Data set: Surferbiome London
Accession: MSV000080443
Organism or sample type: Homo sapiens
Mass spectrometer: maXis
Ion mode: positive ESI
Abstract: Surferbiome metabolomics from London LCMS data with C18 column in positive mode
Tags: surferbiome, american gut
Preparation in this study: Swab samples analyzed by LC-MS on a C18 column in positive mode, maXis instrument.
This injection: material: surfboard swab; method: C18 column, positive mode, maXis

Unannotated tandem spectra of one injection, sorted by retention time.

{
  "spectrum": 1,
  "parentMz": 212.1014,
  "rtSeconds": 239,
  "peaks": {"88.9054": 5, "89.0604": 5, "95.8628": 5, "105.0356": 36, "106.0392": 5, "107.0369": 4, "109.0672": 5, "109.1013": 3, "131.8732": 5, "149.0617": 100, "150.0665": 11, "152.0836": 3, "171.1005": 3, "177.1306": 4, "180.1114": 4, "190.1367": 5, "194.1624": 3, "195.1164": 3, "209.0658": 4}
}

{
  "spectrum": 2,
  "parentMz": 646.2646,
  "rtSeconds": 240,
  "peaks": {"78.9324": 10, "79.0561": 15, "93.0691": 10, "105.0329": 10, "125.9133": 9, "131.0868": 11, "149.0621": 100, "150.0605": 18, "177.0909": 10, "194.1126": 11, "218.1413": 12, "227.0980": 9, "241.0838": 11, "243.1407": 11, "249.1504": 8, "266.1485": 9, "278.1899": 12, "303.1238": 12, "306.1666": 10, "315.1238": 30, "316.1307": 22, "317.1367": 8, "330.1021": 10, "332.1525": 31, "333.1537": 17, "337.1092": 42, "365.1257": 8, "366.1330": 8, "423.2075": 8, "435.0752": 8, "438.1738": 9, "536.9739": 9, "610.3432": 8, "619.8829": 13, "623.0743": 8, "635.4006": 9}
}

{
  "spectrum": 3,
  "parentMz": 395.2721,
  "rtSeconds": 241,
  "peaks": {"89.0592": 17, "111.1330": 17, "118.0895": 100, "119.0892": 21, "160.9915": 17, "170.0880": 12, "197.0176": 9, "209.0745": 12, "224.0588": 15, "233.0864": 14, "249.1505": 5, "271.2710": 17, "274.0972": 26, "278.1904": 19, "307.1937": 17, "334.1051": 12, "337.1046": 20, "337.1569": 13, "338.1103": 10, "348.1959": 12, "361.2693": 16, "374.0605": 18, "377.0769": 15, "377.3240": 15, "393.1915": 15, "395.2675": 23}
}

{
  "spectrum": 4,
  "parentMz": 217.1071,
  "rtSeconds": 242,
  "peaks": {"105.0355": 100, "117.0523": 44, "129.0939": 33, "152.0468": 32, "162.1209": 13, "179.0061": 36, "181.0571": 40, "188.1383": 26, "195.0514": 70, "197.0107": 28, "202.0748": 26, "203.0827": 33, "217.1084": 73}
}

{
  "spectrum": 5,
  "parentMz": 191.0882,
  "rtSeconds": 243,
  "peaks": {"131.0869": 8, "144.0751": 16, "158.8948": 2, "174.0042": 15, "178.0777": 14, "189.0856": 13, "189.2059": 5, "191.0862": 100}
}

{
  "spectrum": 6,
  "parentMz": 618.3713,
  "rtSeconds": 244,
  "peaks": {"91.1252": 5, "105.0737": 5, "127.0737": 7, "191.0872": 12, "193.1141": 7, "205.1015": 5, "211.1317": 7, "215.0578": 6, "233.1338": 22, "234.1335": 9, "248.9308": 6, "254.1516": 5, "261.1103": 6, "277.9612": 7, "278.1916": 100, "279.1957": 31, "280.2052": 6, "293.0307": 5, "302.1486": 6, "304.1664": 5, "306.0936": 8, "306.1562": 6, "309.0429": 5, "323.0183": 5, "327.2083": 5, "336.1465": 6, "338.8416": 5, "365.1447": 7, "383.1537": 5, "389.0517": 5, "417.1200": 5, "435.1457": 5, "541.2017": 6, "545.1118": 5, "546.0450": 6, "597.9946": 6}
}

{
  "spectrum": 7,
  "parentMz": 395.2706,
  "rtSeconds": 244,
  "peaks": {"91.0588": 33, "113.1306": 51, "118.0895": 100, "119.0891": 15, "123.1251": 60, "134.8229": 4, "182.1312": 37, "188.1983": 31, "195.1220": 42, "211.1317": 26, "278.1899": 61, "279.1888": 27, "287.0185": 29, "315.9726": 38, "337.1021": 50, "337.1385": 26, "338.1138": 21, "338.2893": 37, "339.0868": 39, "377.0807": 34, "377.2582": 28, "377.3190": 35, "377.3405": 36, "380.3805": 38, "393.1953": 42}
}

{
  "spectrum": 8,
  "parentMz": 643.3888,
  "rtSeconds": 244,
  "peaks": {"105.0370": 9, "149.0606": 51, "178.0816": 9, "180.0367": 9, "191.0842": 11, "228.1507": 8, "233.1356": 38, "234.1416": 10, "240.8586": 11, "249.0374": 7, "265.1571": 8, "278.1918": 100, "279.1957": 19, "295.0964": 9, "303.1376": 7, "315.1303": 17, "316.1272": 8, "321.1668": 11, "323.3006": 8, "325.2121": 11, "326.3531": 7, "329.1241": 7, "330.8320": 8, "332.1508": 17, "332.1929": 8, "417.0754": 7, "435.1249": 8, "436.0833": 6, "451.0372": 7, "453.1801": 7, "461.0128": 7, "464.1038": 8, "498.9287": 11, "571.1459": 8, "608.5618": 8, "609.2878": 7}
}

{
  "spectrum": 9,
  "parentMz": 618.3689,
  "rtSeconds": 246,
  "peaks": {"105.0370": 7, "163.0790": 5, "178.9981": 5, "218.1122": 5, "220.2634": 4, "233.1296": 13, "234.1346": 6, "245.0477": 5, "265.0504": 7, "265.1475": 5, "277.1367": 7, "278.1920": 100, "279.1959": 16, "280.0199": 6, "280.2029": 6, "280.2295": 4, "281.0620": 6, "304.9540": 6, "307.1484": 6, "337.0793": 7, "337.1035": 20, "338.1212": 8, "339.1162": 6, "345.0797": 9, "355.1782": 6, "368.1213": 6, "412.1577": 5, "434.0725": 6, "473.0239": 5, "473.2833": 6, "482.0287": 9, "504.1464": 9, "513.1126": 6, "514.1307": 5, "521.0864": 7, "615.0523": 5}
}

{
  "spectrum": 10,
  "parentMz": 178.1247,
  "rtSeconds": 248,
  "peaks": {"119.9672": 12, "120.0522": 26, "133.0722": 31, "142.0921": 26, "143.1105": 28, "149.0591": 27, "159.9691": 19, "160.0798": 24, "160.9890": 23, "169.0863": 3, "178.1233": 100}
}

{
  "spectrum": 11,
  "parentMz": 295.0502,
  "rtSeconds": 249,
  "peaks": {"90.0695": 15, "91.0551": 22, "117.0782": 23, "118.0718": 23, "121.1021": 19, "123.0789": 17, "129.0737": 19, "132.0857": 15, "135.8660": 20, "141.0703": 18, "149.0615": 13, "155.0878": 18, "160.9890": 18, "167.1429": 17, "168.1364": 26, "173.1270": 17, "178.0738": 24, "179.0061": 13, "179.1711": 14, "184.0761": 24, "189.0693": 11, "191.0899": 18, "203.0907": 19, "204.0890": 16, "209.1234": 17, "211.1665": 18, "218.1151": 26, "233.1349": 100, "234.1316": 17, "239.1404": 24, "267.0608": 25, "274.0348": 24, "274.0612": 15, "285.0654": 13, "293.1756": 17, "295.0488": 22}
}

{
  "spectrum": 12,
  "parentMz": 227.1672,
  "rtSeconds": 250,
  "peaks": {"99.0458": 15, "105.0354": 27, "109.0994": 11, "123.0481": 15, "123.0834": 14, "127.0784": 12, "127.1179": 27, "129.1235": 14, "133.1022": 12, "138.0692": 13, "141.1437": 10, "145.9593": 11, "149.0620": 100, "149.1296": 10, "150.0657": 15, "153.0882": 5, "169.1304": 11, "175.1075": 12, "182.1182": 10, "185.0972": 4, "191.1471": 8, "192.8548": 8, "198.0908": 11, "203.0936": 17, "205.0274": 11, "209.1614": 17, "211.0994": 60, "212.1084": 13, "215.0319": 8, "216.7874": 11, "227.1703": 22}
}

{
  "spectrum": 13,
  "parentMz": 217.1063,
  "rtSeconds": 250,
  "peaks": {"90.0526": 28, "105.0318": 77, "119.0850": 34, "121.0322": 22, "126.9641": 32, "127.1524": 12, "141.0209": 26, "141.0917": 21, "160.9917": 37, "174.0884": 25, "176.9960": 31, "181.0868": 33, "183.1041": 36, "183.1417": 50, "184.9485": 11, "188.1332": 33, "195.0571": 42, "197.0123": 24, "199.0993": 35, "201.1155": 39, "207.0590": 37, "207.1162": 36, "217.1052": 100}
}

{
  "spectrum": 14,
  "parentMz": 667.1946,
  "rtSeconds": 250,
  "peaks": {"92.0594": 34, "105.0718": 33, "123.0790": 23, "160.9885": 25, "174.1015": 25, "193.1282": 23, "221.1289": 25, "262.1268": 32, "272.8879": 44, "283.1659": 36, "324.6967": 25, "326.9608": 24, "331.2015": 26, "337.1008": 64, "338.1095": 25, "351.1814": 41, "351.2187": 28, "351.2745": 24, "353.0809": 100, "354.0900": 46, "355.3113": 26, "356.0858": 22, "363.0138": 25, "365.0504": 36, "376.9694": 46, "389.1269": 23, "399.1150": 22, "401.1071": 28, "407.0649": 39, "417.0193": 27, "420.0775": 25, "426.0347": 25, "426.2768": 25, "447.3474": 30, "487.1448": 24, "625.4197": 26}
}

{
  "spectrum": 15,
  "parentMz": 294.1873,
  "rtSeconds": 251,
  "peaks": {"91.0571": 13, "96.9324": 5, "101.0604": 6, "105.0701": 12, "117.0728": 15, "130.1623": 4, "155.0875": 8, "156.0935": 4, "171.1371": 4, "177.1626": 4, "178.0792": 4, "179.0858": 11, "180.0903": 4, "187.0603": 5, "189.0723": 4, "191.0879": 32, "192.0890": 5, "198.0179": 4, "199.1665": 5, "203.0901": 4, "204.0963": 10, "205.0993": 13, "210.9327": 4, "213.7889": 5, "217.1006": 8, "217.2500": 4, "218.1104": 23, "219.1409": 4, "233.1334": 84, "233.1685": 4, "233.9797": 5, "234.1390": 11, "249.0427": 7, "277.1965": 5, "292.1674": 5, "294.1872": 100}
}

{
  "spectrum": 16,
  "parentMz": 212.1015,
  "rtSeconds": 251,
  "peaks": {"80.9498": 4, "93.0711": 4, "105.0352": 26, "106.0407": 7, "107.0370": 3, "135.0840": 6, "135.1210": 3, "138.0575": 3, "139.1152": 3, "143.0273": 3, "147.0805": 3, "148.8966": 3, "149.0106": 4, "149.0617": 100, "150.0631": 16, "150.0836": 3, "155.1115": 3, "169.1225": 3, "194.0907": 3, "195.1026": 4, "212.0984": 3}
}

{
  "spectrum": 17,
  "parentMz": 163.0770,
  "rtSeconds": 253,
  "peaks": {"84.9616": 30, "98.9785": 41, "100.9909": 45, "105.0355": 74, "106.0378": 60, "109.0661": 40, "111.1157": 38, "121.9765": 24, "129.0647": 33, "142.0235": 25, "147.0781": 35, "152.0846": 44, "163.0767": 100}
}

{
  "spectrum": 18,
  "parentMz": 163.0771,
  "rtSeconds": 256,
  "peaks": {"96.0907": 2, "105.0354": 61, "109.9147": 8, "125.9848": 20, "126.0116": 12, "128.0729": 23, "131.0460": 18, "138.8293": 19, "145.1031": 15, "163.0768": 100}
}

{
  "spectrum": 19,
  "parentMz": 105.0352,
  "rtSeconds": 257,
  "peaks": {"101.7185": 26, "105.0360": 100}
}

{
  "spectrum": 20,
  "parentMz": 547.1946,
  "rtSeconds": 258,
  "peaks": {"233.0798": 15, "234.0828": 3, "337.1067": 100, "338.1090": 16, "339.1102": 3}
}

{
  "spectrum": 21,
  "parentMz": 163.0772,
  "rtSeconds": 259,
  "peaks": {"82.0696": 5, "105.0366": 32, "106.0397": 16, "118.0718": 23, "127.0424": 7, "129.0556": 22, "145.0168": 12, "163.0764": 100}
}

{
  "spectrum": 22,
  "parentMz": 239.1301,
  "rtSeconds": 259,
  "peaks": {"105.0355": 34, "105.0519": 12, "106.8540": 7, "117.0926": 22, "124.0910": 10, "126.9864": 7, "133.0813": 9, "133.1043": 8, "135.1139": 9, "149.0639": 9, "151.0827": 12, "154.9382": 7, "161.9995": 13, "162.9319": 6, "163.0029": 8, "163.0776": 100, "163.1121": 3, "163.8975": 4, "163.9993": 4, "164.0528": 5, "164.0847": 18, "167.0349": 7, "177.1122": 11, "195.0499": 13, "197.0065": 8, "205.2037": 12, "207.0559": 5, "207.0874": 11, "215.0301": 9, "217.0067": 8, "221.1286": 12, "221.1493": 9, "224.1273": 12}
}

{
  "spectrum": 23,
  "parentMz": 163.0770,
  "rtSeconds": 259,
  "peaks": {"86.0037": 36, "88.9635": 24, "105.0350": 82, "109.1055": 34, "118.9439": 30, "119.0848": 34, "127.0917": 13, "129.0533": 39, "138.0247": 25, "138.1298": 35, "139.0635": 36, "143.9964": 23, "151.9390": 11, "153.1912": 5, "163.0755": 100}
}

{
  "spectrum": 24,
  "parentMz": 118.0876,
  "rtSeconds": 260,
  "peaks": {"79.4047": 10, "99.0497": 14, "107.5166": 16, "118.0877": 100}
}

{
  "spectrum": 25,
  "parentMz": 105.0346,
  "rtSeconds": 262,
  "peaks": {"92.0173": 50, "105.0346": 100}
}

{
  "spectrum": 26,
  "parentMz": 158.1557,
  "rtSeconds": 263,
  "peaks": {"90.1165": 8, "97.0664": 12, "102.0955": 18, "111.0847": 8, "114.1073": 8, "116.9790": 11, "126.0515": 8, "141.0941": 24, "158.1555": 100}
}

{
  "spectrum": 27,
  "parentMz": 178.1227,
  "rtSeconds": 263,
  "peaks": {"91.0530": 13, "119.0499": 31, "123.0808": 22, "128.9312": 17, "141.0913": 17, "142.1061": 13, "178.1257": 100}
}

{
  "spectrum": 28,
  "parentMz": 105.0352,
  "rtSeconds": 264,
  "peaks": {"79.3426": 22, "105.0352": 100}
}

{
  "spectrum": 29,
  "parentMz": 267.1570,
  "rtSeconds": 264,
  "peaks": {"105.0491": 29, "111.0449": 28, "135.0768": 39, "141.0890": 34, "149.0564": 18, "191.1026": 21, "194.9691": 21, "197.1262": 23, "199.0258": 29, "209.1230": 21, "209.1863": 26, "231.2173": 33, "232.1704": 29, "246.0691": 18, "251.1938": 23, "251.2379": 23, "261.0619": 27, "261.2578": 20, "265.1439": 20, "267.1585": 100}
}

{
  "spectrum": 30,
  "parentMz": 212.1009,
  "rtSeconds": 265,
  "peaks": {"89.0666": 4, "99.0792": 4, "105.0350": 46, "106.0391": 6, "107.0923": 6, "121.0275": 4, "123.0456": 4, "133.0880": 3, "135.1160": 4, "148.9399": 5, "149.0616": 100, "150.0653": 12, "153.0951": 4, "160.9887": 4, "167.1169": 3, "175.1070": 3, "182.1230": 4, "193.1277": 4, "193.1636": 3}
}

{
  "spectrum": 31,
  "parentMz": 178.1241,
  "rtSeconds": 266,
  "peaks": {"91.0550": 29, "119.0501": 60, "136.9384": 31, "156.9762": 35, "157.0484": 32, "160.0847": 50, "163.8058": 45, "175.9763": 25, "178.1257": 100}
}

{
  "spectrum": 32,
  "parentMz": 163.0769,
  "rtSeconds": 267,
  "peaks": {"81.0570": 16, "84.9579": 14, "105.0351": 74, "105.1042": 7, "106.0868": 5, "127.0781": 17, "146.0383": 8, "160.0771": 19, "163.0764": 100}
}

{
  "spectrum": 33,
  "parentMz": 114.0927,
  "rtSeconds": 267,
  "peaks": {"87.0465": 23, "97.0694": 18, "114.0923": 100}
}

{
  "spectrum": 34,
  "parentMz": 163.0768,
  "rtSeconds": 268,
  "peaks": {"105.0334": 85, "105.0481": 12, "106.0356": 15, "125.9936": 18, "138.0222": 19, "139.9838": 23, "140.1062": 4, "142.0351": 15, "143.9963": 18, "144.1061": 15, "145.1029": 15, "145.9758": 5, "148.0897": 15, "163.0781": 100}
}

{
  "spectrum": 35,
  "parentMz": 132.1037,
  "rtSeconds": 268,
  "peaks": {"78.1028": 12, "86.0979": 60, "87.1021": 13, "113.9651": 14, "132.1038": 100}
}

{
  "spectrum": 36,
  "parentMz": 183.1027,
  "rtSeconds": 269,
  "peaks": {"93.0729": 40, "97.9684": 24, "99.0496": 38, "105.0695": 36, "113.0650": 41, "123.0413": 28, "123.0794": 36, "125.0576": 29, "138.0993": 32, "139.0282": 29, "141.9262": 36, "141.9568": 40, "143.9653": 28, "147.0537": 36, "147.0851": 32, "151.0727": 48, "155.0692": 48, "155.1038": 32, "156.1371": 51, "159.9699": 63, "161.0998": 30, "161.1427": 10, "161.1705": 7, "165.0522": 36, "165.0925": 97, "166.0881": 7, "167.0708": 26, "181.0811": 28, "183.1030": 100}
}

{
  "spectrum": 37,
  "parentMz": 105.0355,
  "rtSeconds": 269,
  "peaks": {"77.0365": 33, "79.9085": 4, "86.1032": 37, "105.0338": 100}
}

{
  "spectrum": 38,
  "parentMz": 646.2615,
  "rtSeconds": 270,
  "peaks": {"80.0294": 11, "83.0521": 8, "105.0434": 8, "141.0750": 9, "149.0599": 100, "150.0617": 14, "151.0655": 8, "225.0417": 10, "249.0475": 8, "249.9512": 10, "255.1477": 12, "291.0333": 8, "298.1812": 9, "301.1026": 12, "314.2330": 8, "315.1223": 36, "315.1781": 9, "317.1385": 8, "332.1636": 16, "332.8672": 8, "333.1589": 11, "333.2030": 8, "336.1794": 8, "337.1059": 66, "338.1122": 13, "394.9554": 8, "404.0299": 9, "407.0767": 8, "435.2784": 9, "484.7951": 8, "499.2042": 9, "574.0285": 9, "598.9738": 8, "608.2775": 8, "612.0880": 8, "640.9850": 9}
}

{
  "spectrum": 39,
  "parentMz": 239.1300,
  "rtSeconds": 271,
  "peaks": {"94.0633": 19, "105.0320": 72, "106.0398": 14, "117.0911": 32, "133.1020": 3, "139.0800": 18, "149.0639": 19, "153.0536": 13, "156.9763": 15, "161.1026": 14, "163.0774": 100, "163.1400": 6, "164.0732": 13, "169.1250": 9, "175.0811": 3, "179.0035": 15, "179.0407": 14, "179.0753": 14, "181.1187": 4, "195.0511": 21, "197.0132": 15, "199.1323": 11, "205.1980": 15, "207.0588": 7, "208.7987": 7, "215.0229": 16, "221.0785": 14, "221.1110": 19, "221.1967": 18, "223.0988": 12, "223.1285": 13, "223.2087": 12, "239.1312": 16}
}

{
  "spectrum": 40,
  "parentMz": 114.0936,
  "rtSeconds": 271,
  "peaks": {"85.0789": 16, "91.0020": 14, "96.0810": 11, "103.0379": 2, "114.0942": 100}
}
